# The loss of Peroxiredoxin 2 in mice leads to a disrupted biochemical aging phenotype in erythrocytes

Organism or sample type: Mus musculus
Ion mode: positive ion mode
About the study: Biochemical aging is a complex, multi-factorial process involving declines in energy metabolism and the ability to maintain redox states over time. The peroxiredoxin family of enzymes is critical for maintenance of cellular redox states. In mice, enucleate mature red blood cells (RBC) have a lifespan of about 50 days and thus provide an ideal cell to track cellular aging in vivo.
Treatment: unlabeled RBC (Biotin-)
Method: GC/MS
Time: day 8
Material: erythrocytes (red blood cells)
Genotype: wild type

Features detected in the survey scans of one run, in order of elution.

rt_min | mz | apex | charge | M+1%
17.76 | 430.3 | 1.1e5 | - | -
17.76 | 71.9 | 9.6e4 | - | -
17.76 | 55.2 | 7.5e4 | - | -
17.76 | 59.1 | 9.4e4 | - | -
17.77 | 177.1 | 1.3e5 | - | -
17.78 | 96.1 | 2.7e5 | - | -
17.78 | 205.8 | 2.2e5 | - | -
17.78 | 430.8 | 8.0e4 | - | -
17.78 | 401.2 | 6.4e4 | - | -
17.78 | 119.0 | 7.7e4 | - | -
17.79 | 149.3 | 7.1e4 | - | -
17.79 | 367.3 | 6.3e4 | - | -
17.79 | 95.5 | 9.6e4 | - | -
17.79 | 430.2 | 8.4e4 | - | -
17.79 | 195.1 | 7.0e4 | - | -
17.79 | 355.3 | 1.3e5 | - | -
17.80 | 415.0 | 1.0e5 | - | -
17.80 | 72.5 | 3.1e5 | - | -
17.80 | 176.0 | 7.2e4 | - | -
17.81 | 148.2 | 1.4e5 | - | -
17.81 | 190.3 | 7.9e4 | - | -
17.81 | 133.9 | 6.7e4 | - | -
17.82 | 429.8 | 8.2e4 | - | -
17.83 | 77.0 | 7.0e4 | - | -
17.83 | 248.9 | 6.6e4 | - | -
17.83 | 295.2 | 6.4e4 | - | -
17.84 | 324.1 | 6.5e4 | - | -
17.84 | 192.8 | 9.8e4 | - | -
17.84 | 279.7 | 7.7e4 | - | -
17.84 | 176.2 | 6.6e4 | - | -
17.85 | 210.2 | 7.9e4 | - | -
17.85 | 280.5 | 1.7e5 | - | -
17.85 | 264.7 | 6.4e4 | - | -
17.86 | 203.3 | 7.6e4 | - | -
17.86 | 219.1 | 6.6e4 | - | -
17.87 | 324.7 | 8.8e4 | - | -
17.88 | 135.1 | 9.6e4 | - | -
17.88 | 57.2 | 7.4e4 | - | -
17.88 | 326.2 | 7.2e4 | - | -
17.88 | 415.5 | 7.1e4 | - | -
